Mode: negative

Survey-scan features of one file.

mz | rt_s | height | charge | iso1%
984.783 | 1047 | 2.8e1 | - | -
1172.838 | 1047 | 2.6e1 | - | -
673.483 | 1047 | 2.2e1 | - | -
1180.859 | 1048 | 5.7e1 | - | -
1150.870 | 1048 | 4.9e1 | - | -
1012.797 | 1048 | 4.3e1 | - | -
1163.867 | 1048 | 4.2e1 | - | -
1146.846 | 1048 | 3.4e1 | - | -
571.395 | 1048 | 3.2e1 | - | -
1254.942 | 1048 | 3.1e1 | - | -
945.722 | 1048 | 2.6e1 | - | -
682.496 | 1048 | 2.0e1 | - | -
989.723 | 1048 | 2.0e1 | - | -
1198.919 | 1048 | 4.8e1 | - | -
1069.789 | 1048 | 3.2e1 | - | -
1028.815 | 1048 | 2.3e1 | - | -
1108.868 | 1049 | 6.4e1 | - | -
1104.842 | 1049 | 5.2e1 | - | -
1145.867 | 1049 | 4.3e1 | - | -
817.582 | 1049 | 4.1e1 | - | -
833.663 | 1049 | 2.5e1 | - | -
1009.792 | 1049 | 2.3e1 | - | -
919.696 | 1049 | 6.0e1 | - | -
1179.865 | 1049 | 5.7e1 | - | -
1226.914 | 1049 | 5.5e1 | - | -
1295.942 | 1049 | 3.9e1 | - | -
1164.880 | 1049 | 3.0e1 | - | -
1160.860 | 1049 | 2.8e1 | - | -
628.457 | 1049 | 2.7e1 | - | -
1268.919 | 1049 | 2.5e1 | - | -
1020.821 | 1049 | 1.8e1 | - | -
1143.851 | 1050 | 5.6e1 | - | -
888.694 | 1050 | 4.4e1 | - | -
719.502 | 1050 | 4.2e1 | - | -
1233.815 | 1050 | 3.6e1 | - | -
136.895 | 1050 | 3.4e1 | - | -
438.352 | 1050 | 3.1e1 | - | -
978.728 | 1050 | 3.0e1 | - | -
1227.891 | 1050 | 2.8e1 | - | -
830.623 | 1050 | 2.2e1 | - | -
806.631 | 1050 | 6.3e1 | - | -
1011.806 | 1050 | 6.0e1 | - | -
1155.861 | 1050 | 4.9e1 | - | -
925.257 | 1050 | 2.4e1 | - | -
953.797 | 1051 | 5.8e1 | - | -
846.627 | 1051 | 5.7e1 | - | -
1132.851 | 1051 | 4.4e1 | - | -
1138.884 | 1051 | 3.0e1 | - | -
1025.804 | 1051 | 2.8e1 | - | -
1218.861 | 1051 | 2.7e1 | - | -
1117.845 | 1051 | 5.8e1 | - | -
995.782 | 1051 | 4.3e1 | - | -
585.394 | 1051 | 3.6e1 | - | -
1339.026 | 1051 | 3.4e1 | - | -
984.804 | 1051 | 3.2e1 | - | -
963.776 | 1051 | 2.3e1 | - | -
999.800 | 1052 | 6.8e1 | - | -
859.620 | 1052 | 6.6e1 | 1 | 58
1124.865 | 1052 | 4.2e1 | - | -
481.348 | 1052 | 3.9e1 | - | -
395.266 | 1052 | 3.5e1 | - | -
1071.809 | 1052 | 3.1e1 | - | -
1027.813 | 1052 | 2.8e1 | - | -
1161.893 | 1052 | 7.0e1 | - | -
1064.803 | 1052 | 6.3e1 | - | -
1102.854 | 1052 | 4.6e1 | - | -
712.521 | 1052 | 3.6e1 | - | -
775.559 | 1052 | 3.5e1 | - | -
1223.873 | 1052 | 2.9e1 | - | -
1210.927 | 1052 | 2.6e1 | - | -
586.407 | 1052 | 1.9e1 | - | -
1123.888 | 1053 | 7.1e1 | - | -
1149.883 | 1053 | 6.6e1 | - | -
763.592 | 1053 | 5.7e1 | - | -
1190.869 | 1053 | 2.8e1 | - | -
773.561 | 1053 | 2.0e1 | - | -
1197.899 | 1053 | 6.1e1 | - | -
1129.841 | 1053 | 4.9e1 | - | -
711.515 | 1053 | 4.8e1 | - | -
913.711 | 1053 | 4.1e1 | - | -
1176.867 | 1053 | 3.0e1 | - | -
939.706 | 1053 | 2.9e1 | - | -
925.242 | 1053 | 2.3e1 | 1 | 61
699.506 | 1054 | 7.0e1 | - | -
1195.889 | 1054 | 6.1e1 | - | -
1225.902 | 1054 | 5.2e1 | - | -
1219.826 | 1054 | 3.3e1 | - | -
102.934 | 1054 | 1.8e1 | - | -
1084.815 | 1054 | 1.8e1 | - | -
467.341 | 1054 | 4.0e1 | - | -
1338.997 | 1054 | 3.5e1 | - | -
1199.868 | 1054 | 2.7e1 | - | -
1025.782 | 1054 | 2.6e1 | - | -
1030.775 | 1054 | 1.6e1 | - | -
1145.846 | 1055 | 4.7e1 | - | -
1209.903 | 1055 | 4.3e1 | - | -
1061.796 | 1055 | 3.3e1 | - | -
574.442 | 1055 | 3.3e1 | - | -
1073.817 | 1055 | 3.0e1 | - | -
1140.865 | 1055 | 2.0e1 | - | -
946.716 | 1055 | 1.7e1 | - | -
1155.839 | 1055 | 5.1e1 | - | -
1180.848 | 1055 | 4.5e1 | - | -
485.285 | 1055 | 4.4e1 | - | -
1220.835 | 1055 | 2.7e1 | - | -
1114.798 | 1055 | 2.0e1 | - | -
294.809 | 1056 | 5.9e1 | - | -
123.907 | 1056 | 5.3e1 | - | -
130.935 | 1056 | 4.9e1 | - | -
1181.814 | 1056 | 4.6e1 | - | -
1138.871 | 1056 | 4.3e1 | - | -
899.663 | 1056 | 3.7e1 | - | -
303.776 | 1056 | 3.0e1 | - | -
1184.830 | 1056 | 2.8e1 | - | -
1043.768 | 1056 | 2.5e1 | - | -
1108.871 | 1056 | 6.4e1 | - | -
212.838 | 1056 | 5.9e1 | - | -
125.906 | 1056 | 5.6e1 | - | -
1070.787 | 1056 | 4.5e1 | - | -
207.874 | 1056 | 4.5e1 | - | -
1181.832 | 1056 | 4.1e1 | - | -
1056.763 | 1056 | 3.7e1 | - | -
132.933 | 1056 | 3.2e1 | - | -
219.873 | 1056 | 3.2e1 | - | -
896.718 | 1056 | 1.7e1 | - | -
212.843 | 1057 | 5.2e1 | - | -
900.685 | 1057 | 4.0e1 | - | -
672.489 | 1057 | 4.0e1 | - | -
642.502 | 1057 | 1.5e1 | - | -
1117.855 | 1057 | 7.1e1 | - | -
993.785 | 1057 | 4.8e1 | - | -
770.425 | 1057 | 4.1e1 | - | -
221.867 | 1057 | 3.4e1 | - | -
1085.809 | 1057 | 3.4e1 | - | -
1211.911 | 1058 | 4.8e1 | - | -
759.464 | 1058 | 3.8e1 | - | -
1086.794 | 1058 | 2.5e1 | - | -
485.292 | 1058 | 6.4e1 | - | -
1104.855 | 1058 | 6.2e1 | - | -
1012.817 | 1058 | 4.5e1 | - | -
909.736 | 1058 | 4.1e1 | - | -
627.456 | 1058 | 3.9e1 | - | -
1061.810 | 1058 | 3.2e1 | - | -
1109.859 | 1058 | 3.0e1 | - | -
1280.901 | 1058 | 1.8e1 | - | -
102.939 | 1058 | 1.2e1 | - | -
899.676 | 1059 | 5.0e1 | - | -
995.794 | 1059 | 3.7e1 | - | -
994.781 | 1059 | 3.2e1 | - | -
125.934 | 1059 | 2.8e1 | - | -
667.522 | 1059 | 2.4e1 | - | -
1218.877 | 1059 | 1.9e1 | - | -
953.783 | 1059 | 7.2e1 | - | -
1069.779 | 1059 | 4.8e1 | - | -
1129.851 | 1059 | 4.4e1 | - | -
923.706 | 1059 | 3.8e1 | - | -
768.445 | 1059 | 3.0e1 | - | -
991.747 | 1059 | 2.7e1 | - | -
1441.052 | 1059 | 2.5e1 | - | -
1065.774 | 1060 | 7.1e1 | - | -
1162.890 | 1060 | 6.5e1 | - | -
1157.853 | 1060 | 5.8e1 | 1 | 89
763.578 | 1060 | 5.4e1 | - | -
1137.877 | 1060 | 5.2e1 | - | -
1130.833 | 1060 | 4.5e1 | - | -
325.191 | 1060 | 2.0e1 | - | -
1143.860 | 1060 | 6.1e1 | - | -
1035.793 | 1060 | 5.3e1 | - | -
807.627 | 1060 | 5.0e1 | - | -
1115.857 | 1060 | 4.7e1 | - | -
395.269 | 1060 | 4.0e1 | - | -
1127.833 | 1060 | 3.3e1 | 1 | 95
912.705 | 1060 | 3.0e1 | - | -
782.606 | 1060 | 2.9e1 | - | -
932.727 | 1060 | 2.1e1 | - | -
1197.921 | 1061 | 6.5e1 | - | -
781.619 | 1061 | 5.2e1 | - | -
1163.878 | 1061 | 4.9e1 | 1 | 62
913.718 | 1061 | 4.9e1 | - | -
1021.779 | 1061 | 4.1e1 | - | -
900.673 | 1061 | 4.1e1 | - | -
1054.753 | 1061 | 3.7e1 | - | -
984.795 | 1061 | 3.3e1 | - | -
1172.821 | 1061 | 3.3e1 | - | -
1109.897 | 1061 | 3.1e1 | - | -
1268.924 | 1061 | 2.9e1 | - | -
1167.857 | 1061 | 2.7e1 | - | -
1283.960 | 1061 | 2.3e1 | - | -
118.932 | 1061 | 2.0e1 | - | -
1253.903 | 1061 | 3.7e1 | 1 | 114
1138.877 | 1061 | 3.7e1 | - | -
1014.819 | 1061 | 3.4e1 | - | -
963.775 | 1061 | 3.3e1 | - | -
1005.779 | 1061 | 3.3e1 | - | -
760.619 | 1061 | 3.0e1 | - | -
438.345 | 1061 | 3.0e1 | - | -
1281.947 | 1061 | 3.0e1 | - | -
994.821 | 1061 | 2.9e1 | - | -
918.691 | 1062 | 7.1e1 | - | -
1102.828 | 1062 | 5.5e1 | - | -
